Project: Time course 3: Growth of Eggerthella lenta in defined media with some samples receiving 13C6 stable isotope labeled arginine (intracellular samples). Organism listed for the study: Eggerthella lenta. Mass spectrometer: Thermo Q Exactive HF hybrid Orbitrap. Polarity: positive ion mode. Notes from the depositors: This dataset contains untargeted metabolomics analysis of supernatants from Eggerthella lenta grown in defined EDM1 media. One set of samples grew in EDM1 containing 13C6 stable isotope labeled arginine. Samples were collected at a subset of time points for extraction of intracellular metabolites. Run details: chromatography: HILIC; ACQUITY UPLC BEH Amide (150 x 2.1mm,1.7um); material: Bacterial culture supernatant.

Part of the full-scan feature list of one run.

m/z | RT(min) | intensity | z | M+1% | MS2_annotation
72.081 | 1.04 | 3.9e6 | - | - |
140.962 | 1.04 | 3.8e6 | 1 | 11 |
74.099 | 1.04 | 1.8e6 | - | - |
341.317 | 1.04 | 9.0e5 | - | - |
141.959 | 1.05 | 1.1e8 | 1 | 3 |
144.982 | 1.05 | 9.5e7 | 1 | 4 |
287.889 | 1.05 | 3.7e7 | 1 | 7 |
97.969 | 1.05 | 2.7e7 | 1 | 2 |
159.969 | 1.05 | 1.1e7 | - | - |
246.862 | 1.05 | 7.2e6 | 1 | 5 |
139.963 | 1.05 | 6.9e6 | - | - |
121.966 | 1.05 | 5.7e6 | - | - |
488.301 | 1.05 | 5.2e6 | 1 | 31 |
285.894 | 1.05 | 4.7e6 | - | - |
305.900 | 1.05 | 4.6e6 | 1 | 8 |
392.793 | 1.05 | 2.7e6 | 1 | 12 |
318.792 | 1.05 | 2.7e6 | - | - |
123.964 | 1.05 | 2.5e6 | - | - |
359.819 | 1.05 | 2.4e6 | - | - |
131.962 | 1.05 | 2.4e6 | - | - |
264.873 | 1.05 | 2.2e6 | - | - |
538.723 | 1.05 | 2.2e6 | - | - |
286.892 | 1.05 | 2.1e6 | - | - |
72.937 | 1.05 | 2.0e6 | - | - |
364.798 | 1.05 | 1.8e6 | 1 | 10 |
95.974 | 1.05 | 1.7e6 | - | - |
145.955 | 1.05 | 1.7e6 | - | - |
98.961 | 1.05 | 1.6e6 | - | - |
230.064 | 1.05 | 1.6e6 | - | - |
464.723 | 1.05 | 1.4e6 | - | - |
100.932 | 1.05 | 1.3e6 | - | - |
291.885 | 1.05 | 1.2e6 | - | - |
133.960 | 1.05 | 1.0e6 | - | - |
244.867 | 1.05 | 1.0e6 | - | - |
114.956 | 1.05 | 8.6e5 | - | - |
460.270 | 1.06 | 1.2e8 | 1 | 30 | C26H38NO6+
432.239 | 1.06 | 4.1e7 | 1 | 27 |
415.212 | 1.06 | 2.0e7 | 1 | 24 |
103.956 | 1.06 | 1.8e7 | 1 | 2 |
118.065 | 1.06 | 5.4e6 | - | - |
119.086 | 1.06 | 2.5e6 | - | - |
115.066 | 1.06 | 1.3e6 | - | - |
91.054 | 1.06 | 9.1e5 | - | - |
115.068 | 1.06 | 8.5e5 | - | - |
281.138 | 1.06 | 7.5e5 | - | - |
256.007 | 1.07 | 4.3e6 | - | - |
98.512 | 1.07 | 3.3e6 | - | - |
132.048 | 1.07 | 1.8e6 | - | - |
258.005 | 1.07 | 1.8e6 | - | - |
194.085 | 1.07 | 1.7e6 | - | - |
280.264 | 1.08 | 1.2e6 | - | - |
214.148 | 1.08 | 8.4e5 | - | - |
171.149 | 1.08 | 8.5e5 | - | - |
343.952 | 1.09 | 2.6e6 | - | - |
140.996 | 1.09 | 1.8e6 | - | - |
239.048 | 1.09 | 1.8e6 | - | - |
198.022 | 1.09 | 1.1e6 | - | - |
341.280 | 1.11 | 6.0e6 | 1 | 20 | CUDA (internal standard), C19H36N2O3 [M+H]+
180.990 | 1.11 | 5.4e6 | 1 | 6 |
232.154 | 1.11 | 1.7e6 | - | - |
237.232 | 1.11 | 8.8e5 | - | - |
141.959 | 1.12 | 1.1e8 | - | - |
182.985 | 1.12 | 9.0e7 | 1 | 4 |
231.116 | 1.12 | 2.2e7 | 1 | 10 |
98.512 | 1.12 | 1.2e7 | - | - |
113.964 | 1.12 | 1.0e7 | 1 | 2 |
178.108 | 1.12 | 1.0e7 | 1 | 8 |
116.071 | 1.12 | 6.7e6 | - | - |
110.020 | 1.12 | 4.7e6 | - | - |
433.820 | 1.12 | 3.6e6 | 1 | 17 |
244.191 | 1.12 | 2.8e6 | - | - |
89.507 | 1.12 | 2.7e6 | - | - |
181.988 | 1.12 | 2.1e6 | - | - |
226.181 | 1.12 | 1.8e6 | - | - |
163.133 | 1.12 | 1.6e6 | 1 | 10 |
223.988 | 1.12 | 1.3e6 | - | - |
355.041 | 1.12 | 1.3e6 | 1 | 16 |
99.512 | 1.12 | 1.1e6 | - | - |
163.991 | 1.12 | 1.0e6 | - | - |
111.020 | 1.12 | 9.4e5 | - | - |
124.087 | 1.12 | 8.6e5 | - | - |
97.514 | 1.12 | 7.5e5 | - | - |
431.824 | 1.12 | 7.3e5 | - | - |
214.090 | 1.13 | 3.5e8 | 1 | 11 |
158.027 | 1.13 | 1.7e7 | 1 | 6 |
118.065 | 1.13 | 1.0e7 | 1 | 8 |
138.996 | 1.13 | 8.3e6 | 1 | 3 |
141.001 | 1.13 | 6.8e6 | 1 | 6 |
212.074 | 1.13 | 2.3e6 | 1 | 12 |
77.039 | 1.13 | 1.7e6 | - | - |
128.951 | 1.13 | 8.5e5 | - | - |
196.170 | 1.15 | 3.2e7 | - | - | C12H22NO+
198.185 | 1.15 | 1.4e7 | 1 | 12 |
194.154 | 1.15 | 2.9e6 | - | - | C12H20NO+
214.099 | 1.16 | 2.4e6 | - | - |
132.102 | 1.16 | 3.8e6 | 1 | 7 |
100.076 | 1.16 | 2.8e6 | 1 | 6 |
118.086 | 1.16 | 1.6e6 | - | - |
330.916 | 1.16 | 1.4e6 | - | - |
97.969 | 1.19 | 1.8e7 | - | - |
328.916 | 1.19 | 1.3e7 | 1 | 10 |
138.996 | 1.19 | 7.0e6 | - | - |
139.988 | 1.19 | 3.4e6 | 1 | 5 |
326.920 | 1.19 | 1.6e6 | - | - |
464.723 | 1.19 | 1.1e6 | 1 | 12 |
141.959 | 1.20 | 7.8e7 | - | - |
184.986 | 1.20 | 9.5e6 | - | - |
113.964 | 1.20 | 7.5e6 | - | - |
186.981 | 1.20 | 3.9e6 | - | - |
199.975 | 1.20 | 1.2e6 | - | - |
273.032 | 1.23 | 1.7e7 | 1 | 12 |
377.936 | 1.23 | 7.2e6 | 1 | 17 |
98.512 | 1.23 | 6.1e6 | - | - |
232.006 | 1.23 | 5.0e6 | - | - |
467.983 | 1.23 | 2.2e6 | - | - |
250.016 | 1.23 | 1.7e6 | - | - |
418.963 | 1.24 | 3.5e6 | 1 | 17 |
110.020 | 1.24 | 2.8e6 | - | - |
271.037 | 1.24 | 1.0e6 | - | - |
89.507 | 1.24 | 9.8e5 | - | - |
375.941 | 1.24 | 9.5e5 | - | - |
482.840 | 1.24 | 8.1e5 | - | - |
361.908 | 1.25 | 4.5e6 | 1 | 12 |
320.882 | 1.25 | 1.7e6 | - | - |
466.812 | 1.25 | 1.2e6 | - | - |
215.978 | 1.26 | 7.0e6 | - | - |
257.004 | 1.26 | 3.5e6 | - | - |
233.988 | 1.26 | 8.5e5 | - | - |
312.043 | 1.27 | 6.4e6 | - | - |
416.947 | 1.27 | 1.3e6 | 1 | 23 |
271.017 | 1.27 | 1.1e6 | - | - |
118.065 | 1.28 | 4.8e6 | - | - |
158.027 | 1.30 | 7.9e6 | - | - |
100.076 | 1.32 | 2.5e6 | - | - |
141.959 | 1.34 | 6.7e7 | - | - |
158.027 | 1.34 | 8.1e6 | - | - |
118.065 | 1.34 | 5.8e6 | - | - |
244.191 | 1.34 | 4.0e6 | 1 | 15 | C13H26NO3+
226.180 | 1.34 | 2.8e6 | 1 | 14 |
105.954 | 1.34 | 1.6e6 | - | - |
392.793 | 1.34 | 7.8e5 | - | - |
103.956 | 1.36 | 3.9e6 | - | - |
98.512 | 1.36 | 2.7e6 | - | - |
100.076 | 1.37 | 2.9e6 | - | - |
97.969 | 1.41 | 1.4e7 | - | - |
158.027 | 1.41 | 7.5e6 | - | - |
72.081 | 1.41 | 1.2e6 | - | - |
103.956 | 1.48 | 2.9e6 | - | - |
72.081 | 1.48 | 1.2e6 | - | - |
118.065 | 1.51 | 4.7e6 | - | - |
214.102 | 1.51 | 1.3e6 | - | - |
86.060 | 1.54 | 1.2e6 | 1 | 6 |
98.512 | 1.55 | 2.1e6 | - | - |
105.954 | 1.55 | 1.2e6 | - | - |
141.959 | 1.56 | 5.7e7 | - | - |
118.065 | 1.56 | 4.9e6 | 1 | 1 |
197.173 | 1.56 | 4.0e6 | - | - |
100.076 | 1.56 | 2.9e6 | - | - |
158.027 | 1.57 | 7.2e6 | - | - |
103.956 | 1.57 | 2.7e6 | - | - |
98.512 | 1.59 | 2.1e6 | - | - |
105.954 | 1.60 | 1.0e6 | - | - |
132.102 | 1.61 | 3.5e6 | - | - |
170.118 | 1.61 | 1.2e6 | 1 | 7 |
195.123 | 1.65 | 7.5e5 | 1 | 11 |
206.995 | 1.66 | 2.2e6 | 1 | 6 |
158.027 | 1.67 | 7.0e6 | - | - |
72.081 | 1.69 | 9.6e5 | 1 | 6 |
158.027 | 1.70 | 7.1e6 | - | - |
103.956 | 1.70 | 2.2e6 | - | - |
158.027 | 1.80 | 6.4e6 | - | - |
118.065 | 1.81 | 4.4e6 | - | - |
132.102 | 1.81 | 3.2e6 | - | - |
70.065 | 1.83 | 2.3e6 | - | - |
132.102 | 1.85 | 3.2e6 | - | - |
70.065 | 1.85 | 2.2e6 | 1 | 5 |
88.076 | 1.85 | 8.2e5 | - | - |
158.027 | 1.86 | 5.6e6 | - | - |
98.512 | 1.88 | 1.6e6 | - | - |
70.065 | 1.90 | 1.5e6 | - | - |
132.102 | 1.95 | 3.3e6 | - | - |
72.081 | 1.95 | 1.0e6 | - | - |
98.512 | 1.97 | 1.4e6 | - | - |
97.969 | 1.98 | 9.1e6 | - | - |
158.027 | 1.99 | 6.4e6 | - | - |
103.956 | 1.99 | 1.8e6 | - | - |
143.959 | 1.99 | 1.6e6 | - | - |
158.027 | 2.05 | 6.2e6 | - | - |
103.956 | 2.05 | 1.7e6 | - | - |
98.512 | 2.07 | 1.3e6 | - | - |
98.512 | 2.13 | 1.2e6 | - | - |
103.956 | 2.16 | 1.5e6 | - | - |
70.065 | 2.17 | 1.1e6 | 1 | 5 |
72.081 | 2.17 | 9.8e5 | - | - |
103.956 | 2.25 | 1.5e6 | - | - |
353.911 | 2.34 | 1.9e6 | 1 | 11 |
132.102 | 2.35 | 3.1e6 | - | - |
98.512 | 2.35 | 1.2e6 | - | - |
312.884 | 2.35 | 1.0e6 | 1 | 8 |
72.081 | 2.38 | 8.6e5 | - | - |
158.027 | 2.43 | 6.1e6 | - | - |
132.102 | 2.44 | 2.7e6 | - | - | C6H14NO2+
130.159 | 2.47 | 1.1e6 | 1 | 8 |
304.285 | 2.47 | 1.1e6 | 1 | 17 |
118.065 | 2.48 | 3.8e6 | 1 | 1 |
103.956 | 2.51 | 1.3e6 | - | - |
100.076 | 2.54 | 2.0e6 | - | - |
72.081 | 2.54 | 7.9e5 | - | - |
158.027 | 2.55 | 6.3e6 | - | - |
97.969 | 2.56 | 6.4e6 | - | - |
72.081 | 2.57 | 9.0e5 | - | - |
132.102 | 2.60 | 3.1e6 | - | - |
98.512 | 2.60 | 1.0e6 | - | - |
244.264 | 2.62 | 7.9e5 | - | - |
98.512 | 2.66 | 1.0e6 | - | - |
100.076 | 2.66 | 2.5e6 | - | - |
61.040 | 2.68 | 9.6e5 | - | - |
158.027 | 2.73 | 6.3e6 | - | - |
97.969 | 2.73 | 6.2e6 | - | - |
244.264 | 2.75 | 7.4e5 | 1 | 17 |
113.964 | 2.80 | 3.4e6 | - | - |
158.027 | 2.81 | 6.1e6 | - | - |
97.969 | 2.85 | 6.0e6 | - | - |
132.102 | 2.85 | 3.2e6 | - | - |
72.081 | 2.85 | 8.2e5 | - | - |
158.027 | 2.86 | 5.8e6 | - | - |
98.512 | 2.87 | 1.0e6 | - | - |
72.081 | 2.87 | 9.4e5 | - | - |
103.956 | 2.90 | 1.1e6 | - | - |
98.512 | 2.92 | 9.9e5 | - | - |
141.959 | 2.99 | 2.5e7 | - | - |
158.027 | 3.00 | 5.8e6 | - | - |
139.988 | 3.00 | 1.2e6 | - | - |
118.086 | 3.02 | 1.4e6 | - | - |
103.956 | 3.13 | 9.3e5 | 1 | 3 |
132.102 | 3.14 | 3.0e6 | - | - |
103.956 | 3.16 | 8.8e5 | 1 | 4 |
72.081 | 3.17 | 8.1e5 | - | - |
97.969 | 3.22 | 5.3e6 | - | - |
118.065 | 3.22 | 4.1e6 | - | - |
170.081 | 3.35 | 1.7e6 | - | - | pyridoxine, C8H11NO3 [M+H]+
132.102 | 3.39 | 3.1e6 | - | - |
72.081 | 3.44 | 8.3e5 | - | - |
132.102 | 3.47 | 3.0e6 | - | - |
98.512 | 3.50 | 7.9e5 | - | - |
141.959 | 3.52 | 2.1e7 | - | - |
144.982 | 3.52 | 7.5e6 | - | - |
158.027 | 3.52 | 6.2e6 | - | - |
118.065 | 3.52 | 3.7e6 | - | - |
146.980 | 3.52 | 3.4e6 | - | - |
98.512 | 3.54 | 7.4e5 | - | - |
118.065 | 3.59 | 3.7e6 | - | - |
132.102 | 3.59 | 3.0e6 | - | - | C6H14NO2+
72.081 | 3.59 | 7.6e5 | - | - |
141.959 | 3.68 | 1.9e7 | - | - |
118.065 | 3.68 | 3.7e6 | - | - |
72.081 | 3.71 | 7.5e5 | - | - |
98.512 | 3.73 | 7.8e5 | - | - |
141.959 | 3.74 | 2.1e7 | - | - |
144.982 | 3.74 | 6.9e6 | - | - |
118.065 | 3.74 | 3.9e6 | - | - |
113.964 | 3.74 | 2.4e6 | - | - |
132.102 | 3.76 | 3.0e6 | - | - | C6H14NO2+
72.081 | 3.76 | 7.8e5 | - | - |
98.512 | 3.76 | 7.3e5 | - | - |
146.980 | 3.76 | 3.1e6 | - | - |
72.081 | 3.85 | 7.9e5 | - | - |
158.027 | 3.89 | 5.8e6 | - | - |
97.969 | 3.97 | 4.1e6 | - | - |
158.027 | 4.01 | 5.6e6 | - | - |
132.102 | 4.04 | 2.4e6 | - | - |
118.065 | 4.09 | 4.0e6 | - | - |
132.102 | 4.11 | 3.1e6 | - | - |
72.081 | 4.11 | 8.3e5 | - | - |
158.027 | 4.17 | 6.1e6 | - | - |
72.081 | 4.18 | 7.9e5 | - | - |
118.065 | 4.19 | 3.9e6 | - | - |
158.118 | 4.19 | 2.2e6 | - | - | C8H16NO2+
86.060 | 4.19 | 2.1e6 | 1 | 4 | C4H8NO+
147.077 | 4.19 | 1.4e6 | 1 | 5 |
97.969 | 4.28 | 4.9e6 | - | - |
113.964 | 4.28 | 2.7e6 | - | - |
97.969 | 4.39 | 5.0e6 | - | - |
132.102 | 4.42 | 2.9e6 | - | - |
113.964 | 4.48 | 3.1e6 | - | - |
141.959 | 4.50 | 2.5e7 | - | - |
97.969 | 4.50 | 5.3e6 | - | - |
132.102 | 4.50 | 2.8e6 | - | - |
72.081 | 4.50 | 7.6e5 | 1 | 7 |
116.071 | 4.54 | 7.7e5 | - | - |
158.027 | 4.61 | 6.4e6 | - | - |
105.070 | 4.64 | 1.1e6 | 1 | 11 | C8H9+
97.969 | 4.67 | 5.3e6 | - | - |
158.027 | 4.69 | 6.3e6 | - | - |
72.081 | 4.70 | 7.6e5 | - | - |
118.065 | 4.81 | 4.1e6 | - | - |
72.081 | 4.81 | 8.3e5 | - | - |
113.964 | 4.82 | 2.9e6 | - | - |
146.027 | 4.90 | 6.5e6 | 1 | 5 | C5H8NO2S+
158.027 | 4.90 | 6.3e6 | - | - |
102.091 | 4.94 | 3.1e6 | 1 | 5 |
72.081 | 4.94 | 8.2e5 | - | - |
100.112 | 4.95 | 9.6e7 | 1 | 7 | Cyclohexylamine, C6H13N [M+H]+
83.086 | 4.95 | 3.2e6 | 1 | 7 | C6H11+
146.027 | 4.97 | 6.1e6 | - | - | C5H8NO2S+
113.964 | 4.98 | 2.1e6 | - | - |
158.027 | 4.99 | 6.9e6 | - | - |
91.038 | 5.00 | 9.4e5 | - | - |
106.069 | 5.02 | 2.5e7 | 1 | 4 | C4H12NS+
89.042 | 5.03 | 3.5e7 | 1 | 4 | C4H9S+
98.512 | 5.03 | 1.4e6 | - | - |
61.011 | 5.03 | 9.5e5 | - | - |
106.069 | 5.04 | 2.5e7 | 1 | 2 | C4H12NS+
72.081 | 5.09 | 7.4e5 | - | - |
132.102 | 5.12 | 3.4e6 | - | - | C6H14NO2+
118.086 | 5.12 | 1.7e6 | - | - |
118.065 | 5.12 | 4.3e6 | - | - |
100.112 | 5.12 | 1.5e6 | - | - |
124.087 | 5.14 | 9.9e5 | 1 | 7 | C6H10N3+
113.964 | 5.15 | 2.0e6 | - | - |
98.512 | 5.16 | 1.2e6 | - | - |
85.076 | 5.18 | 1.3e6 | 1 | 3 |
72.081 | 5.22 | 1.4e6 | 1 | 5 |
132.102 | 5.26 | 3.4e6 | - | - |
116.071 | 5.26 | 1.2e6 | - | - |
146.027 | 5.34 | 3.6e6 | - | - | C5H8NO2S+
113.964 | 5.35 | 1.6e6 | - | - |
72.081 | 5.35 | 8.7e5 | - | - |
97.969 | 5.37 | 2.2e6 | - | - |
98.512 | 5.38 | 9.1e5 | - | - |
60.045 | 5.41 | 7.7e5 | - | - |
127.073 | 5.42 | 1.2e6 | 1 | 3 |
72.081 | 5.42 | 8.3e5 | - | - |
97.969 | 5.44 | 1.5e6 | - | - |
88.076 | 5.45 | 8.0e5 | 1 | 5 |
132.102 | 5.52 | 3.1e6 | - | - | C6H14NO2+
158.027 | 5.53 | 6.9e6 | - | - |
77.039 | 5.53 | 7.5e5 | - | - |
74.071 | 5.60 | 1.2e6 | - | - |
158.027 | 5.61 | 5.9e6 | - | - |
88.076 | 5.61 | 5.2e6 | 1 | 4 | C4H10NO+
72.081 | 5.62 | 7.9e5 | - | - |
158.027 | 5.64 | 6.7e6 | - | - |
88.076 | 5.64 | 5.7e6 | 1 | 4 | C4H10NO+
112.087 | 5.64 | 1.3e6 | 1 | 7 |
70.065 | 5.66 | 1.6e6 | 1 | 5 |
104.107 | 5.70 | 2.3e6 | 1 | 7 |
97.969 | 5.70 | 1.4e6 | - | - |
214.102 | 5.72 | 1.2e6 | 1 | 9 |
97.969 | 5.74 | 1.2e6 | - | - |
158.027 | 5.75 | 6.3e6 | - | - |
74.060 | 5.79 | 2.2e6 | 1 | 4 |
118.086 | 5.88 | 1.6e6 | - | - |
77.039 | 5.88 | 7.4e5 | - | - |
112.051 | 5.91 | 1.7e6 | 1 | 4 | C4H6N3O+
214.080 | 5.96 | 1.2e6 | - | - |
158.027 | 5.98 | 6.7e6 | - | - |
97.969 | 6.05 | 7.6e5 | - | - |
118.065 | 6.06 | 3.9e6 | - | - |
118.086 | 6.09 | 1.9e6 | - | - |
72.081 | 6.09 | 8.5e5 | - | - |
116.082 | 6.16 | 1.7e7 | 1 | 4 |
158.027 | 6.16 | 6.7e6 | - | - |
60.056 | 6.17 | 5.3e6 | 1 | 7 |
60.056 | 6.18 | 1.4e7 | 1 | 3 |
60.056 | 6.20 | 2.0e7 | 1 | 2 |
137.046 | 6.20 | 1.4e6 | 1 | 6 |
158.027 | 6.23 | 6.8e6 | - | - |
87.092 | 6.28 | 7.4e5 | - | - |
118.086 | 6.37 | 1.7e6 | - | - |
173.129 | 6.39 | 1.2e6 | 1 | 8 |
158.027 | 6.40 | 6.4e6 | - | - |
87.092 | 6.40 | 8.4e5 | - | - |
164.128 | 6.43 | 9.8e5 | 1 | 6 | C7H18NO3+
72.081 | 6.44 | 8.2e5 | - | - |
158.027 | 6.50 | 6.4e6 | - | - |
146.118 | 6.54 | 1.1e6 | 1 | 9 |
132.102 | 6.55 | 3.9e6 | - | - | C6H14NO2+
87.092 | 6.56 | 9.4e5 | 1 | 5 |
72.081 | 6.56 | 7.9e5 | - | - |
157.109 | 6.58 | 3.2e6 | 1 | 5 |
118.065 | 6.67 | 2.5e6 | - | - |
158.027 | 6.68 | 6.1e6 | - | - |
163.054 | 6.77 | 1.2e6 | - | - | C5H11N2O2S+
188.071 | 6.78 | 5.4e7 | 1 | 12 |
243.053 | 6.78 | 5.5e6 | - | - |
158.027 | 6.78 | 5.5e6 | - | - |
118.065 | 6.78 | 4.6e6 | 1 | 8 |
159.092 | 6.78 | 1.5e6 | - | - |
146.060 | 6.78 | 1.5e6 | - | - |
265.112 | 6.78 | 1.3e6 | - | - | Thiamine, C12H17N4OS [M]+
206.095 | 6.78 | 9.2e5 | - | - |
132.081 | 6.78 | 8.2e5 | - | - |
144.081 | 6.78 | 8.1e5 | - | - |
205.086 | 6.78 | 8.0e5 | - | - |
281.009 | 6.80 | 1.9e6 | 1 | 12 |
166.086 | 6.81 | 3.4e8 | 1 | 10 | C9H12NO2+
120.081 | 6.81 | 1.3e8 | 1 | 0 | C8H10N+
121.084 | 6.81 | 1.1e7 | 1 | 4 |
103.054 | 6.81 | 9.2e6 | 1 | 9 |
